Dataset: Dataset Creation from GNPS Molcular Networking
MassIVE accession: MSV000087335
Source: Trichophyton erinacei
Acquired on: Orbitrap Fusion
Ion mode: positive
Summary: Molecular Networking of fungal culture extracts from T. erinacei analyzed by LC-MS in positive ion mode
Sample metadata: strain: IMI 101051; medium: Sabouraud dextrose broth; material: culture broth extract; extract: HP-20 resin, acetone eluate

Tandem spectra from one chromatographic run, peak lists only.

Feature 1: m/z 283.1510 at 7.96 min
167.066 3
195.110 3
211.149 23
212.093 4
222.150 2
223.121 11
235.120 21
236.087 6
237.142 3
239.108 100
240.074 20
247.095 21
248.084 4
253.097 3
265.131 22
266.053 5

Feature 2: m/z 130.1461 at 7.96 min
112.207 100
113.083 93

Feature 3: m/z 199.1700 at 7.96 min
68.041 2
86.068 100
136.105 31
143.074 9
153.111 24
154.084 13
171.109 16
172.142 2
181.170 12
182.192 2

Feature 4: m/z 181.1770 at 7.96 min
67.959 6
70.059 12
87.085 2
112.046 3
113.071 7
124.136 2
136.101 8
153.131 100
154.057 8

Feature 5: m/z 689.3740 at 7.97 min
351.271 3
408.221 6
422.144 11
436.149 28
437.115 9
452.261 3
464.209 3
465.271 8
479.168 5
490.350 3
493.278 34
494.237 13
521.257 15
522.078 4
547.260 10
548.294 7
574.264 7
576.205 5
590.353 5
592.406 8
602.594 2
618.296 3
643.297 4
661.335 100
662.352 35
663.138 5
671.326 42
672.416 13

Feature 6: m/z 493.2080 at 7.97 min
226.172 6
268.087 6
283.182 7
294.104 7
322.217 2
325.140 5
351.175 22
351.980 2
378.169 3
379.155 7
380.161 13
396.234 13
406.221 11
408.194 6
420.227 3
422.283 9
436.231 11
437.160 2
447.366 4
448.148 4
449.196 3
465.244 100
466.124 16
475.291 44
476.296 13

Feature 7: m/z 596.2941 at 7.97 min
197.194 3
254.023 3
268.128 2
272.215 21
273.033 2
325.146 7
329.217 21
330.160 5
367.156 3
408.270 3
422.228 3
493.328 12
494.287 5
503.207 5
521.302 100
522.360 37
578.242 9
579.249 2

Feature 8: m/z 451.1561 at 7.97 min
205.029 10
247.198 4
286.016 3
304.154 25
324.103 18
325.179 4
332.189 23
333.115 2
352.102 55
353.132 5
359.142 5
380.041 3
387.137 6
394.097 2
406.089 3
422.341 4
423.202 100
424.196 16
434.026 8

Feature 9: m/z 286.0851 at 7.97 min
116.081 64
117.009 6
143.049 11
171.099 100
171.981 6
173.016 35
189.131 14
238.787 2
258.186 4

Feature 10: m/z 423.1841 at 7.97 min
165.912 3
203.125 3
222.111 22
230.060 6
235.149 6
239.983 4
257.060 14
257.759 2
260.050 2
285.020 8
286.031 3
308.885 3
312.979 4
324.007 28
324.951 3
349.171 100
350.326 8
352.010 50
353.171 7
359.177 31
359.835 9
378.099 11
405.164 12
406.151 35
407.201 6

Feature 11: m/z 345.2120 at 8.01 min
141.071 12
169.110 29
170.099 3
172.126 47
173.019 7
177.098 4
200.130 3
226.144 79
227.197 4
231.139 2
243.126 55
244.142 9
248.134 60
249.188 9
271.108 100
272.164 12
327.101 6
328.191 17

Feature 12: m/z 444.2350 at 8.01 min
235.053 9
246.969 7
276.106 22
283.116 76
299.141 7
300.104 11
327.282 8
328.040 17
341.003 17
347.168 10
348.893 8
363.359 7
373.068 17
374.268 8
375.164 100
376.179 17
380.196 9
382.959 7
396.153 62
397.332 7
399.067 22
400.995 7
408.153 22
416.221 77
417.157 27
425.192 8
426.272 78
427.214 39

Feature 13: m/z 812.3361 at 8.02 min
285.195 3
387.337 4
415.163 3
444.213 7
454.178 4
472.191 10
473.123 5
495.281 4
501.213 3
527.125 3
543.296 5
571.229 12
585.243 3
602.199 4
642.242 3
665.220 3
695.291 6
696.325 4
697.346 4
699.319 3
700.300 3
713.312 29
714.330 12
715.333 4
784.363 46
785.310 20
794.279 100
795.344 38

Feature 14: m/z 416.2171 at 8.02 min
171.095 7
242.095 22
243.238 3
313.188 40
314.210 6
341.163 100
342.141 20
387.201 8
398.088 3

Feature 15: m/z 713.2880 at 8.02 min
285.282 3
472.412 3
498.152 3
544.169 3
548.099 2
616.152 3
642.312 10
643.281 3
685.199 15
686.248 8
695.241 100
696.165 31

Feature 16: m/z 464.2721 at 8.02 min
183.173 3
211.062 6
211.897 3
226.148 3
254.066 10
255.250 2
268.245 11
269.103 4
292.284 2
322.193 7
323.171 5
349.219 2
351.071 3
367.210 2
377.174 17
378.272 4
419.311 2
435.668 7
436.294 100
437.257 34
446.180 10
447.093 2

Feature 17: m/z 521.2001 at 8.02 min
280.970 9
283.071 10
359.088 9
408.103 14
421.235 6
422.414 14
426.958 8
433.167 6
448.028 8
449.327 8
452.199 38
457.009 8
464.234 6
474.214 9
475.400 7
476.255 8
478.194 11
485.176 23
486.141 7
490.109 8
492.279 11
493.213 47
494.224 17
497.608 7
502.200 47
503.173 100
504.186 48
505.042 9

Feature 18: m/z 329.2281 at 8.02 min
127.025 3
127.905 3
155.025 25
175.158 9
188.938 2
226.091 25
227.199 3
254.111 100
255.229 6
311.158 12
312.197 4

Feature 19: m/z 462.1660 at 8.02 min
318.162 8
396.153 35
397.214 6
408.236 6
414.249 4
415.153 3
416.077 2
417.129 2
426.221 19
427.149 5
433.149 3
434.092 6
435.194 4
443.322 7
444.179 100
445.146 20
445.937 2

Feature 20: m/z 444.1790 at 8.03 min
313.155 2
331.107 4
352.191 3
396.170 100
397.189 11
398.127 2
408.219 30
409.104 6
414.848 2
416.180 4
426.178 59
427.157 11

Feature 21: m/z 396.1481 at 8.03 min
153.988 3
164.090 10
187.970 2
210.110 23
283.089 100
284.040 12
319.202 2
350.125 18
351.155 3
367.103 2
378.248 5
379.205 6

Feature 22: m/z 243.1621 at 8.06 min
172.070 100
173.091 12
198.088 71
199.084 11
200.074 70
201.094 9
216.049 10
217.042 2
226.082 21
227.032 2

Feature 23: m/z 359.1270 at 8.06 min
172.089 7
190.105 3
198.067 6
200.113 5
212.194 4
214.085 4
226.079 3
227.144 3
228.098 4
238.072 3
243.107 80
244.040 15
252.071 5
268.174 2
272.136 4
280.092 5
281.061 15
285.145 5
297.127 13
298.167 5
311.012 4
315.152 3
316.111 100
317.144 26
323.134 6
324.244 2
341.140 36
342.130 8

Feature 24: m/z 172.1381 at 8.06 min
104.026 3
116.052 3
117.078 2
118.033 6
143.088 3
145.088 100
145.998 20
153.125 3
154.020 3
154.937 3
155.934 4
157.068 30
169.013 3

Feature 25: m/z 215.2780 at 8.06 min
68.045 7
70.069 3
120.133 97
170.128 15
187.167 100
188.149 5

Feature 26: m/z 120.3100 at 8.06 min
93.089 27
103.072 100
104.108 6

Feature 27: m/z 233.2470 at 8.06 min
68.086 5
86.106 85
120.121 100
170.169 26
173.038 18
187.160 10
188.141 23
205.092 5
215.136 10

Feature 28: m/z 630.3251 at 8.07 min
313.181 4
318.168 11
335.118 4
403.123 7
415.286 5
431.164 16
432.034 4
446.167 5
457.271 6
474.216 4
483.250 5
484.232 3
489.232 6
502.291 24
503.219 6
517.196 55
518.220 8
528.312 7
543.362 4
557.256 7
559.226 16
573.277 3
585.334 20
586.307 4
602.227 100
603.286 23
612.300 94
613.303 16

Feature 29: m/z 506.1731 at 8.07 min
171.005 11
189.080 26
273.059 3
290.132 4
318.118 100
319.250 16
336.230 17
431.212 13
432.752 3
488.228 3

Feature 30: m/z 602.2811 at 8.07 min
326.190 8
335.262 14
344.173 31
344.802 7
403.157 11
415.162 34
416.039 6
429.305 15
430.444 9
437.824 8
438.439 8
457.200 49
458.114 14
458.858 8
472.223 9
489.158 8
517.294 30
518.017 11
528.153 62
529.121 25
531.677 7
557.299 16
558.329 13
559.301 21
560.230 8
584.312 17
585.232 100
586.151 33

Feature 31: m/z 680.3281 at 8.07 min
354.139 2
396.149 2
425.314 2
435.294 3
453.223 9
455.208 6
506.134 2
507.161 2
510.240 4
524.188 4
552.238 6
563.321 7
564.170 3
565.199 2
578.212 3
581.294 21
582.251 5
609.266 5
635.285 4
652.342 19
653.210 3
662.316 100
663.280 21
664.063 2

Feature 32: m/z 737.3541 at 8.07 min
354.150 4
396.232 6
435.212 2
453.265 7
494.183 2
510.189 5
512.383 4
552.222 5
567.283 5
569.182 3
578.335 2
593.327 3
620.210 8
621.245 4
622.284 5
623.226 3
635.231 2
638.267 20
639.090 6
662.363 3
666.242 6
692.367 8
708.407 2
709.331 19
710.310 9
718.367 5
719.303 100
720.330 31

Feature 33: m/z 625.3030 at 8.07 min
326.213 3
337.212 3
354.294 17
380.304 2
384.300 2
396.192 2
400.356 3
408.242 4
411.373 4
425.347 13
435.210 30
436.118 4
453.236 100
454.216 13
454.907 2
465.151 5
482.203 10
492.177 22
493.344 3
510.300 47
511.313 10
568.082 3
607.148 3

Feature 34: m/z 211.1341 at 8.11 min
167.099 11
168.031 3
169.104 55
170.070 9
182.043 2
193.083 100
194.038 12
195.111 3
205.115 14
206.083 23
207.066 11

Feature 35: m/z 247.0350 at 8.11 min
206.190 16
219.122 100
220.132 14

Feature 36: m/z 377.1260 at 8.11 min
243.068 100
244.072 13
359.135 16
360.135 3

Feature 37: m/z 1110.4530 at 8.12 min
555.364 12
639.889 10
676.279 16
695.275 11
759.281 17
772.207 28
782.346 14
813.443 17
833.301 9
865.269 10
885.377 11
917.466 10
939.333 19
959.306 14
995.208 12
1006.239 18
1044.282 18
1045.451 13
1046.287 9
1049.413 18
1062.264 16
1066.225 10
1066.980 12
1074.276 33
1075.456 33
1081.615 10
1092.390 100
1093.257 45

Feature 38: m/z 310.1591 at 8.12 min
152.073 6
154.139 2
157.054 2
159.074 4
249.067 14
267.074 13
275.084 41
276.064 3
281.200 5
291.284 3
292.121 100
293.137 65
294.139 6

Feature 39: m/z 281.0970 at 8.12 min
130.166 51
150.036 28
150.886 2
152.029 100
153.069 3
249.165 2
263.079 32
264.088 11
265.182 3
265.795 2
275.202 5

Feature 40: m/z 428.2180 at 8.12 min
212.051 11
235.062 11
240.105 17
296.103 7
297.023 19
299.105 14
313.100 7
315.179 21
325.120 7
331.207 7
341.095 31
353.184 36
358.827 7
362.201 11
373.996 8
382.173 26
383.219 9
384.118 13
385.152 9
391.094 7
392.137 35
393.160 13
400.211 80
401.293 14
409.137 19
410.142 100
411.096 97
412.114 15

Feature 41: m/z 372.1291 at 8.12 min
118.055 10
196.046 13
197.129 12
216.995 15
231.226 11
243.989 11
258.166 9
259.096 60
260.103 7
263.163 7
268.177 9
277.215 5
289.059 34
312.920 7
324.909 6
326.130 8
327.114 31
332.138 9
343.180 100
344.013 65
345.101 38
353.192 7
354.831 11

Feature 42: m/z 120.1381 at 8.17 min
103.034 100
104.066 12

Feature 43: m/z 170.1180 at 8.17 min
69.891 3
85.088 5
86.007 3
91.065 18
92.026 4
115.113 5
117.103 2
126.002 5
129.083 4
140.955 19
143.096 42
144.112 8
153.047 100
154.066 29
155.053 5
165.981 5
167.048 5

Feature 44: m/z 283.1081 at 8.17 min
167.100 2
195.110 3
211.096 22
212.123 3
222.124 2
223.134 10
235.149 22
236.112 6
237.165 9
239.083 100
240.045 18
247.055 21
248.071 4
253.125 3
265.090 21
266.055 4

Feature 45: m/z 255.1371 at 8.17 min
151.106 4
153.132 4
157.062 3
169.030 9
181.124 7
187.072 14
193.039 3
195.094 4
199.033 100
200.124 11
209.144 2
212.172 11
213.107 7
219.117 4
225.188 16
226.091 5
227.202 3
228.133 2
237.122 22
238.098 7

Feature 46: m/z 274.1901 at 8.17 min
120.053 22
127.084 2
134.110 4
178.178 6
193.127 100
204.963 2
228.117 5
229.109 30
230.231 7
246.202 7
256.005 3
257.046 4

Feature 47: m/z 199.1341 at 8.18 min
67.916 3
86.072 100
114.033 2
136.099 39
143.084 13
153.142 34
154.118 14
170.077 3
171.100 20
172.043 3
181.114 13

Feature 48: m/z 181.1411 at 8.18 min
67.928 6
70.072 13
86.061 55
112.054 7
113.088 9
136.127 8
153.115 100
154.083 6

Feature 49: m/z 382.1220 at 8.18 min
222.076 5
265.117 9
266.048 10
267.834 10
268.885 6
283.074 18
290.103 5
308.073 5
309.160 6
310.133 6
311.181 6
320.078 5
322.052 7
334.131 6
335.082 12
336.109 14
337.156 14
338.180 9
339.173 11
345.014 6
351.124 5
352.113 7
353.246 100
354.170 41
355.017 15
363.147 46
364.124 45
365.051 20

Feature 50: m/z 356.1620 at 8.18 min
237.963 4
239.032 8
240.025 100
241.111 22
242.024 6
245.025 5
252.914 6
258.085 4
265.113 7
266.092 16
268.131 6
270.028 7
275.285 5
278.159 9
282.151 33
283.044 4
294.950 9
296.228 10
297.097 14
306.012 4
308.036 11
310.121 20
310.961 19
312.125 17
313.104 9
326.167 40
338.145 24
339.049 4

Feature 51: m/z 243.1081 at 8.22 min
172.073 100
173.087 13
198.110 64
199.125 8
200.063 67
201.044 10
216.065 11
226.099 20
227.014 2
